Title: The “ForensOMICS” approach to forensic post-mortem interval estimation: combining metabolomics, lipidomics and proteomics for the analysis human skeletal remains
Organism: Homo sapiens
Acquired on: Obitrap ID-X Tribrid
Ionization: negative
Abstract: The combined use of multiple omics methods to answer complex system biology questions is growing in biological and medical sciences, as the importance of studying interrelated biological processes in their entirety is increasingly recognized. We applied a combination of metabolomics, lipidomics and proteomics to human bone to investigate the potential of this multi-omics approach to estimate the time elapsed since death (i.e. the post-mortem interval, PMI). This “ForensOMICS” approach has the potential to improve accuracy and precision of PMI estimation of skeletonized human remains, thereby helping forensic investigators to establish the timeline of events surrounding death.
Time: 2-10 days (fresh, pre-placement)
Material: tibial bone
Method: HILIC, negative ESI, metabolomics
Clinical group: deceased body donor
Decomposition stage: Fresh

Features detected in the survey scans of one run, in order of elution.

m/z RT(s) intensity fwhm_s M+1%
880.452 103 5.3e4 5 -
430.192 103 4.5e4 5 -
390.198 103 4.1e4 4 -
376.182 103 3.8e4 2 -
475.269 103 1.5e5 5 -
506.987 103 1.3e5 4 -
562.954 103 1.3e5 5 -
440.213 103 1.1e5 9 -
354.234 103 8.5e4 6 -
442.992 103 6.1e4 4 -
611.309 103 5.5e4 8 -
422.202 103 4.7e4 7 -
642.345 103 3.6e4 5 -
664.063 104 1.3e5 6 38
519.276 104 1.1e5 3 -
361.236 104 1.0e5 11 -
518.280 104 7.8e4 5 -
557.292 104 6.0e4 9 -
429.196 104 4.3e4 5 -
667.340 104 3.4e4 3 -
489.321 104 3.2e4 5 -
387.273 104 1.1e5 6 -
370.207 104 8.7e4 9 -
454.228 104 7.4e4 8 -
449.273 104 6.5e4 9 -
444.208 104 6.2e4 10 -
553.297 104 5.6e4 10 -
395.191 104 5.3e4 5 -
417.197 104 4.9e4 5 -
584.303 104 4.5e4 2 -
504.244 104 3.8e4 5 -
475.288 104 3.7e4 4 -
571.993 104 3.5e4 3 -
431.212 104 3.1e4 3 -
426.234 105 1.3e5 7 33
424.218 105 1.2e5 8 -
398.202 105 1.2e5 9 -
412.218 105 1.1e5 10 -
401.202 105 9.7e4 6 -
367.160 105 9.0e4 7 -
468.244 105 9.0e4 6 -
381.212 105 8.5e4 8 -
359.192 105 8.4e4 6 -
495.255 105 8.3e4 11 -
399.186 105 8.0e4 9 -
442.229 105 7.9e4 8 -
466.228 105 7.8e4 8 -
383.191 105 7.7e4 9 -
396.223 105 7.7e4 7 -
355.160 105 7.6e4 8 -
474.273 105 7.4e4 5 -
437.215 105 7.2e4 10 -
398.239 105 7.1e4 6 -
527.318 105 6.8e4 8 -
471.257 105 5.4e4 6 -
379.228 105 5.4e4 7 -
507.255 105 5.3e4 11 -
381.176 105 5.0e4 6 -
379.196 105 4.9e4 5 -
402.234 105 4.9e4 4 -
482.260 105 4.6e4 5 -
555.313 105 4.6e4 8 -
412.254 105 4.5e4 10 -
469.277 105 4.3e4 5 -
384.223 105 4.3e4 6 -
378.176 105 4.2e4 4 -
453.210 105 4.2e4 5 -
457.243 105 4.1e4 6 -
352.197 105 3.3e4 3 -
504.007 105 3.2e4 5 -
410.202 106 1.3e5 8 -
369.176 106 1.2e5 8 -
371.192 106 1.1e5 6 -
497.271 106 1.1e5 10 -
353.181 106 1.1e5 7 -
357.176 106 1.0e5 8 -
385.207 106 9.4e4 5 -
440.249 106 9.0e4 8 -
481.240 106 9.0e4 6 -
472.239 106 8.4e4 8 -
444.244 106 8.2e4 8 -
367.197 106 8.1e4 6 -
414.198 106 8.0e4 5 -
456.244 106 8.0e4 8 -
525.303 106 8.0e4 8 -
452.212 106 7.6e4 11 -
554.292 106 7.5e4 12 -
438.234 106 7.4e4 5 -
430.229 106 7.4e4 9 -
416.213 106 7.3e4 8 -
511.287 106 6.8e4 11 -
458.260 106 6.4e4 8 -
527.283 106 6.3e4 15 -
356.230 106 6.2e4 5 -
382.208 106 6.0e4 11 -
413.202 106 5.6e4 8 -
523.287 106 5.5e4 9 -
410.239 106 5.3e4 7 -
408.223 106 5.2e4 6 -
738.139 106 5.2e4 5 -
